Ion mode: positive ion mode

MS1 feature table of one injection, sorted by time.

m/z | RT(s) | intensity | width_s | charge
506.465 | 867 | 1.9e1 | 3 | -
101.504 | 867 | 1.5e1 | 6 | -
604.569 | 867 | 1.6e1 | 6 | -
143.065 | 867 | 1.2e1 | 5 | -
650.655 | 867 | 9.1e0 | 4 | -
566.559 | 868 | 1.9e1 | 5 | -
456.455 | 868 | 1.1e1 | 4 | -
311.256 | 868 | 5.7e1 | 12 | -
270.094 | 868 | 4.4e1 | 7 | -
622.606 | 868 | 1.4e1 | 3 | -
454.436 | 869 | 1.8e1 | 3 | -
483.271 | 869 | 1.7e1 | 4 | -
250.858 | 869 | 9.1e0 | 8 | -
270.089 | 869 | 3.8e1 | 8 | -
502.432 | 869 | 1.1e1 | 5 | -
183.969 | 869 | 8.1e0 | 5 | -
145.953 | 870 | 2.8e1 | 12 | -
608.599 | 870 | 2.4e1 | 4 | -
550.528 | 870 | 2.6e1 | 13 | -
576.535 | 870 | 2.4e1 | 8 | -
100.012 | 870 | 2.0e1 | 5 | -
467.252 | 870 | 1.6e1 | 6 | -
440.425 | 870 | 1.2e1 | 6 | -
834.523 | 870 | 8.1e0 | 5 | -
506.251 | 871 | 4.2e1 | 17 | -
141.983 | 871 | 4.0e1 | 16 | -
313.272 | 871 | 2.7e1 | 3 | -
496.472 | 871 | 2.3e1 | 4 | -
592.579 | 871 | 2.2e1 | 5 | -
702.678 | 871 | 9.1e0 | 6 | -
580.574 | 871 | 2.8e1 | 8 | -
114.071 | 871 | 1.0e1 | 4 | -
156.989 | 871 | 9.1e0 | 6 | -
480.452 | 872 | 3.3e1 | 4 | -
564.538 | 872 | 3.0e1 | 9 | -
523.506 | 872 | 1.1e1 | 5 | -
270.597 | 872 | 1.0e1 | 3 | -
589.530 | 872 | 1.0e1 | 4 | -
594.578 | 872 | 2.9e1 | 6 | -
530.466 | 872 | 1.4e1 | 5 | -
114.015 | 872 | 1.0e1 | 10 | -
470.474 | 872 | 8.5e0 | 4 | -
111.519 | 873 | 4.8e1 | 4 | -
763.458 | 873 | 1.6e1 | 3 | -
633.614 | 873 | 1.1e1 | 6 | -
561.505 | 873 | 1.1e1 | 5 | -
243.881 | 873 | 5.4e1 | 11 | -
622.619 | 874 | 2.6e1 | 3 | -
142.987 | 874 | 2.6e1 | 6 | -
141.955 | 874 | 2.2e1 | 9 | -
526.527 | 874 | 2.0e1 | 4 | -
101.507 | 874 | 1.2e1 | 7 | -
182.959 | 874 | 5.3e1 | 9 | -
449.257 | 874 | 2.1e1 | 5 | -
648.637 | 874 | 1.7e1 | 3 | -
546.509 | 874 | 1.5e1 | 4 | -
551.539 | 874 | 1.4e1 | 4 | -
399.308 | 874 | 1.4e1 | 6 | -
311.255 | 875 | 5.7e1 | 15 | -
578.560 | 875 | 2.9e1 | 6 | -
527.213 | 875 | 2.1e1 | 3 | -
558.514 | 875 | 1.2e1 | 5 | -
186.976 | 875 | 3.8e1 | 9 | -
634.621 | 875 | 2.5e1 | 3 | -
817.474 | 875 | 1.5e1 | 4 | -
541.187 | 876 | 3.2e1 | 12 | -
636.625 | 876 | 2.0e1 | 3 | -
142.992 | 876 | 1.7e1 | 4 | -
763.446 | 876 | 1.2e1 | 4 | -
625.638 | 876 | 8.1e0 | 6 | -
144.980 | 876 | 2.3e1 | 10 | -
241.878 | 876 | 2.1e1 | 4 | -
101.011 | 876 | 1.2e1 | 4 | -
609.187 | 876 | 9.1e0 | 6 | -
140.995 | 877 | 4.8e1 | 11 | -
574.532 | 877 | 2.4e1 | 4 | -
630.581 | 877 | 1.5e1 | 5 | -
470.460 | 877 | 1.5e1 | 6 | -
620.602 | 877 | 2.7e1 | 4 | 1
284.910 | 877 | 2.2e1 | 7 | -
604.571 | 877 | 2.1e1 | 4 | -
483.270 | 877 | 1.8e1 | 6 | -
481.444 | 877 | 1.2e1 | 3 | -
662.636 | 877 | 1.2e1 | 3 | -
554.436 | 877 | 8.9e0 | 8 | -
543.181 | 877 | 8.1e0 | 3 | -
115.965 | 878 | 2.7e1 | 14 | -
454.435 | 878 | 1.9e1 | 9 | -
817.500 | 878 | 1.5e1 | 4 | -
639.129 | 878 | 1.2e1 | 11 | -
156.994 | 878 | 1.0e1 | 4 | -
466.433 | 878 | 2.9e1 | 5 | -
504.452 | 878 | 1.9e1 | 3 | -
607.603 | 878 | 1.6e1 | 6 | -
605.576 | 878 | 1.5e1 | 4 | -
540.539 | 879 | 3.4e1 | 6 | -
540.195 | 879 | 1.5e1 | 3 | -
101.005 | 879 | 1.1e1 | 5 | -
183.965 | 879 | 1.1e1 | 6 | -
505.464 | 879 | 9.1e0 | 5 | -
668.589 | 879 | 8.7e0 | 4 | -
518.462 | 879 | 2.5e1 | 7 | -
138.976 | 879 | 1.8e1 | 4 | -
663.667 | 879 | 1.0e1 | 3 | -
184.985 | 880 | 6.1e1 | 4 | -
492.455 | 880 | 3.1e1 | 5 | -
496.482 | 880 | 2.8e1 | 16 | -
658.619 | 880 | 1.6e1 | 8 | -
617.422 | 880 | 1.3e1 | 4 | -
507.470 | 880 | 1.3e1 | 7 | -
545.477 | 880 | 1.3e1 | 3 | -
508.489 | 880 | 3.9e1 | 7 | -
113.013 | 880 | 3.2e1 | 28 | -
513.505 | 880 | 1.3e1 | 3 | -
154.969 | 880 | 1.2e1 | 3 | -
243.881 | 881 | 5.1e1 | 3 | -
618.589 | 881 | 2.0e1 | 4 | -
648.638 | 881 | 1.9e1 | 6 | -
493.466 | 881 | 1.5e1 | 4 | -
600.551 | 881 | 1.1e1 | 3 | -
651.659 | 881 | 1.1e1 | 5 | -
570.581 | 881 | 1.0e1 | 4 | -
637.297 | 881 | 5.7e1 | 5 | -
482.470 | 882 | 3.3e1 | 5 | -
522.497 | 882 | 3.2e1 | 4 | -
494.467 | 882 | 3.0e1 | 5 | -
101.502 | 882 | 1.3e1 | 8 | -
731.430 | 882 | 5.7e1 | 4 | -
494.459 | 882 | 3.9e1 | 7 | -
186.978 | 882 | 3.4e1 | 10 | -
590.551 | 882 | 2.9e1 | 5 | -
606.583 | 882 | 2.6e1 | 10 | -
468.451 | 882 | 2.6e1 | 2 | -
623.621 | 882 | 1.2e1 | 5 | -
476.415 | 882 | 1.2e1 | 7 | -
154.962 | 882 | 8.9e0 | 5 | -
564.544 | 883 | 3.3e1 | 6 | -
659.277 | 883 | 3.0e1 | 6 | -
110.016 | 883 | 1.9e1 | 30 | -
603.539 | 883 | 1.0e1 | 4 | -
101.071 | 883 | 2.9e1 | 8 | -
524.513 | 883 | 2.5e1 | 9 | -
560.506 | 883 | 2.2e1 | 7 | -
413.269 | 884 | 1.9e1 | 4 | -
464.427 | 884 | 1.8e1 | 4 | -
483.264 | 884 | 1.1e1 | 6 | -
156.983 | 884 | 9.1e0 | 7 | -
526.535 | 884 | 2.8e1 | 6 | -
620.603 | 884 | 2.5e1 | 3 | -
507.462 | 884 | 2.0e1 | 8 | -
664.658 | 884 | 1.9e1 | 4 | -
101.007 | 884 | 1.2e1 | 6 | -
442.437 | 884 | 1.1e1 | 7 | -
580.567 | 885 | 3.6e1 | 4 | -
566.556 | 885 | 3.2e1 | 14 | -
112.517 | 885 | 2.6e1 | 3 | -
732.431 | 885 | 2.3e1 | 3 | -
497.485 | 885 | 1.5e1 | 7 | -
561.500 | 885 | 1.3e1 | 4 | -
313.266 | 885 | 3.6e1 | 8 | -
510.494 | 885 | 3.0e1 | 12 | -
491.440 | 885 | 1.0e1 | 6 | -
584.488 | 885 | 8.1e0 | 7 | -
482.466 | 886 | 3.8e1 | 6 | -
223.987 | 886 | 3.6e1 | 4 | -
568.577 | 886 | 2.7e1 | 2 | -
468.445 | 886 | 2.6e1 | 2 | -
817.497 | 886 | 1.3e1 | 4 | -
640.591 | 886 | 1.2e1 | 5 | -
158.958 | 886 | 1.2e1 | 4 | -
706.709 | 886 | 9.1e0 | 5 | -
112.514 | 886 | 2.6e1 | 3 | -
630.584 | 886 | 2.3e1 | 7 | -
657.582 | 886 | 1.2e1 | 5 | -
678.682 | 886 | 1.0e1 | 5 | -
271.099 | 886 | 9.1e0 | 5 | -
534.499 | 887 | 4.9e1 | 13 | -
494.461 | 887 | 4.6e1 | 8 | -
522.497 | 887 | 3.2e1 | 4 | -
492.444 | 887 | 2.8e1 | 6 | -
142.988 | 887 | 2.3e1 | 6 | -
481.451 | 887 | 1.3e1 | 4 | -
571.499 | 887 | 1.3e1 | 5 | -
661.634 | 887 | 1.1e1 | 2 | -
506.464 | 887 | 5.0e1 | 12 | -
100.007 | 887 | 2.8e1 | 6 | -
632.597 | 887 | 2.6e1 | 12 | -
621.604 | 887 | 2.0e1 | 6 | -
633.610 | 887 | 1.2e1 | 3 | -
487.348 | 887 | 1.1e1 | 4 | -
608.594 | 888 | 3.8e1 | 3 | -
536.513 | 888 | 3.1e1 | 14 | -
620.591 | 888 | 2.9e1 | 5 | -
137.962 | 888 | 1.8e1 | 4 | -
638.639 | 888 | 1.7e1 | 6 | -
702.656 | 888 | 1.4e1 | 5 | -
143.067 | 888 | 1.2e1 | 4 | -
634.615 | 888 | 3.5e1 | 11 | -
532.472 | 888 | 3.3e1 | 5 | -
616.581 | 888 | 2.9e1 | 4 | -
511.498 | 888 | 1.7e1 | 4 | -
726.469 | 888 | 1.6e1 | 5 | -
101.503 | 888 | 1.3e1 | 6 | -
580.577 | 889 | 4.4e1 | 7 | -
606.588 | 889 | 3.2e1 | 7 | -
644.590 | 889 | 2.3e1 | 5 | -
535.503 | 889 | 2.0e1 | 6 | -
572.508 | 889 | 1.7e1 | 5 | -
508.256 | 889 | 1.6e1 | 7 | -
100.958 | 889 | 1.2e1 | 6 | -
492.454 | 889 | 2.8e1 | 3 | -
495.463 | 889 | 1.9e1 | 9 | -
563.522 | 889 | 1.9e1 | 5 | -
594.588 | 890 | 4.6e1 | 6 | -
523.490 | 890 | 2.3e1 | 6 | -
567.552 | 890 | 2.1e1 | 4 | -
586.537 | 890 | 1.9e1 | 8 | -
165.989 | 890 | 1.8e1 | 2 | -
500.503 | 890 | 1.1e1 | 4 | -
595.604 | 890 | 1.5e1 | 5 | -
113.957 | 890 | 1.0e1 | 4 | -
140.991 | 891 | 5.2e1 | 7 | -
560.507 | 891 | 3.0e1 | 6 | -
478.429 | 891 | 2.5e1 | 10 | -
137.967 | 891 | 1.5e1 | 3 | -
494.821 | 891 | 9.1e0 | 4 | -
113.517 | 891 | 8.1e0 | 6 | -
578.557 | 891 | 4.5e1 | 5 | -
507.264 | 891 | 3.7e1 | 5 | -
483.471 | 891 | 2.3e1 | 7 | -
142.992 | 891 | 2.1e1 | 9 | -
101.963 | 891 | 1.4e1 | 10 | -
592.574 | 892 | 4.3e1 | 12 | -
484.481 | 892 | 3.1e1 | 7 | -
630.594 | 892 | 2.6e1 | 8 | -
452.419 | 892 | 2.1e1 | 4 | -
530.473 | 892 | 1.8e1 | 6 | -
186.977 | 892 | 3.9e1 | 5 | -
676.667 | 892 | 2.0e1 | 3 | -
605.583 | 892 | 1.9e1 | 9 | -
456.441 | 892 | 1.4e1 | 3 | -
147.955 | 892 | 1.1e1 | 3 | -
117.953 | 892 | 1.1e1 | 5 | -
508.485 | 893 | 5.3e1 | 11 | 1
138.976 | 893 | 2.3e1 | 4 | -
565.545 | 893 | 2.1e1 | 7 | -
562.524 | 893 | 4.6e1 | 5 | -
492.448 | 893 | 3.5e1 | 4 | -
498.503 | 893 | 2.8e1 | 4 | -
577.527 | 893 | 1.6e1 | 5 | -
608.603 | 894 | 3.8e1 | 4 | -
526.518 | 894 | 3.7e1 | 4 | -
466.438 | 894 | 2.9e1 | 5 | -
537.513 | 894 | 2.6e1 | 4 | -
470.460 | 894 | 2.5e1 | 8 | -
614.550 | 894 | 2.0e1 | 4 | -
506.248 | 894 | 1.8e1 | 4 | -
500.517 | 894 | 1.8e1 | 4 | -
571.480 | 894 | 1.3e1 | 5 | -
482.468 | 894 | 3.7e1 | 4 | -
602.558 | 894 | 2.6e1 | 9 | -
454.434 | 894 | 1.9e1 | 5 | -
516.451 | 894 | 1.8e1 | 5 | -
677.669 | 894 | 1.1e1 | 3 | -
487.367 | 894 | 9.1e0 | 6 | -
660.639 | 895 | 3.1e1 | 5 | -
465.250 | 895 | 2.8e1 | 4 | -
553.545 | 895 | 1.8e1 | 4 | -
282.274 | 896 | 3.8e1 | 3 | -
284.909 | 896 | 3.3e1 | 3 | -
574.525 | 896 | 3.2e1 | 9 | -
593.590 | 896 | 2.0e1 | 5 | -
623.627 | 896 | 1.5e1 | 5 | -
464.413 | 896 | 1.4e1 | 5 | -
338.342 | 896 | 8.1e0 | 7 | -
518.459 | 896 | 2.9e1 | 4 | -
147.948 | 896 | 1.1e1 | 3 | -
620.603 | 897 | 4.1e1 | 4 | -
632.605 | 897 | 3.0e1 | 6 | -
142.987 | 897 | 2.8e1 | 4 | -
117.961 | 897 | 1.6e1 | 4 | -
561.505 | 897 | 1.3e1 | 4 | -
468.456 | 897 | 2.9e1 | 4 | -
654.589 | 897 | 1.4e1 | 4 | -
124.956 | 897 | 8.1e0 | 7 | -
562.533 | 898 | 4.3e1 | 4 | -
466.428 | 898 | 2.8e1 | 10 | -
581.567 | 898 | 2.0e1 | 9 | -
563.514 | 898 | 1.9e1 | 4 | -
341.259 | 898 | 1.0e1 | 6 | -
594.589 | 898 | 5.0e1 | 6 | -
145.954 | 898 | 5.0e1 | 21 | -
580.579 | 898 | 4.5e1 | 4 | -
470.466 | 898 | 2.5e1 | 5 | -
549.515 | 898 | 2.3e1 | 6 | -
453.786 | 898 | 1.8e1 | 3 | -
684.621 | 898 | 1.7e1 | 7 | -
619.588 | 898 | 1.6e1 | 4 | -
140.994 | 899 | 6.6e1 | 14 | -
518.468 | 899 | 3.1e1 | 4 | -
144.982 | 899 | 3.3e1 | 12 | -
157.079 | 899 | 3.2e1 | 4 | -
650.650 | 899 | 3.0e1 | 4 | -
616.568 | 899 | 3.0e1 | 4 | -
644.610 | 899 | 2.6e1 | 7 | -
511.508 | 899 | 2.5e1 | 6 | -
484.486 | 899 | 2.5e1 | 3 | -
551.535 | 899 | 2.4e1 | 6 | -
839.486 | 899 | 1.8e1 | 5 | -
614.558 | 900 | 2.7e1 | 4 | -
586.536 | 900 | 2.1e1 | 6 | -
528.534 | 900 | 2.0e1 | 3 | -
156.992 | 900 | 1.6e1 | 8 | -
494.788 | 900 | 1.6e1 | 4 | -
486.494 | 900 | 1.3e1 | 5 | -
608.594 | 900 | 4.3e1 | 2 | -
526.526 | 900 | 3.6e1 | 6 | -
554.545 | 900 | 3.3e1 | 6 | -
339.162 | 900 | 1.1e1 | 4 | -
829.486 | 900 | 1.1e1 | 5 | -
604.561 | 901 | 3.8e1 | 3 | -
245.877 | 901 | 3.6e1 | 16 | -
688.667 | 901 | 2.1e1 | 3 | -
507.462 | 901 | 2.0e1 | 8 | -
542.564 | 901 | 1.9e1 | 7 | -
656.624 | 901 | 1.6e1 | 4 | -
522.493 | 901 | 5.5e1 | 7 | -
482.467 | 901 | 5.5e1 | 9 | -
138.977 | 901 | 3.1e1 | 4 | -
521.484 | 901 | 2.4e1 | 7 | -
704.685 | 901 | 1.6e1 | 3 | -
496.484 | 902 | 5.1e1 | 18 | -
539.533 | 902 | 2.3e1 | 10 | -
674.649 | 902 | 2.2e1 | 6 | -
491.432 | 902 | 1.1e1 | 4 | -
576.544 | 902 | 4.5e1 | 14 | -
157.084 | 902 | 3.5e1 | 3 | -
636.624 | 902 | 3.3e1 | 5 | -
605.574 | 902 | 2.7e1 | 5 | -
547.505 | 902 | 2.2e1 | 7 | -
454.433 | 902 | 2.2e1 | 3 | -
591.557 | 902 | 2.2e1 | 4 | -
589.553 | 902 | 1.8e1 | 5 | -
665.644 | 902 | 1.8e1 | 3 | -
564.543 | 903 | 5.2e1 | 6 | -
507.268 | 903 | 4.2e1 | 9 | -
577.545 | 903 | 2.7e1 | 7 | -
651.653 | 903 | 2.2e1 | 5 | -
561.501 | 903 | 1.8e1 | 4 | -
124.960 | 903 | 1.2e1 | 5 | -
426.409 | 903 | 9.1e0 | 8 | -
522.501 | 903 | 6.2e1 | 3 | -
550.522 | 903 | 6.0e1 | 6 | 1
620.596 | 903 | 4.2e1 | 4 | -
676.659 | 903 | 2.8e1 | 7 | -
530.462 | 903 | 2.3e1 | 9 | -
113.962 | 903 | 2.0e1 | 11 | -
313.899 | 903 | 2.0e1 | 5 | -
117.954 | 903 | 1.7e1 | 7 | -
158.959 | 903 | 1.5e1 | 7 | -
183.959 | 903 | 1.5e1 | 9 | -
140.950 | 903 | 1.2e1 | 5 | -
634.617 | 904 | 3.5e1 | 11 | -
658.613 | 904 | 3.3e1 | 4 | -
553.550 | 904 | 2.7e1 | 4 | -
633.603 | 904 | 2.4e1 | 4 | -
584.483 | 904 | 2.4e1 | 4 | -
143.070 | 904 | 1.8e1 | 8 | -
555.541 | 904 | 1.4e1 | 4 | -
499.504 | 904 | 1.1e1 | 5 | -
186.976 | 904 | 6.3e1 | 3 | -
538.528 | 904 | 5.6e1 | 21 | -
595.580 | 904 | 3.2e1 | 7 | -
497.480 | 904 | 2.2e1 | 7 | -
495.465 | 904 | 2.2e1 | 6 | -
493.455 | 904 | 1.6e1 | 4 | -
536.509 | 905 | 6.4e1 | 13 | 1
560.510 | 905 | 4.2e1 | 11 | -
568.566 | 905 | 4.2e1 | 6 | -
532.479 | 905 | 3.8e1 | 19 | -
630.573 | 905 | 3.7e1 | 6 | -
165.992 | 905 | 3.4e1 | 6 | -
544.478 | 905 | 3.0e1 | 9 | -
470.455 | 905 | 2.8e1 | 6 | -
680.718 | 905 | 1.6e1 | 5 | -
587.512 | 905 | 1.6e1 | 4 | -
578.550 | 905 | 5.3e1 | 7 | -
532.467 | 905 | 3.9e1 | 4 | -
518.473 | 905 | 3.3e1 | 10 | -
478.439 | 905 | 2.6e1 | 3 | -
735.455 | 905 | 2.2e1 | 7 | -
601.525 | 905 | 1.7e1 | 3 | -
587.530 | 905 | 1.7e1 | 6 | -
450.395 | 905 | 1.5e1 | 4 | -
483.463 | 905 | 1.4e1 | 7 | -
657.597 | 905 | 1.3e1 | 8 | -
498.490 | 906 | 3.8e1 | 6 | -
596.611 | 906 | 3.3e1 | 7 | -
607.597 | 906 | 2.7e1 | 5 | -
559.367 | 906 | 2.2e1 | 4 | -
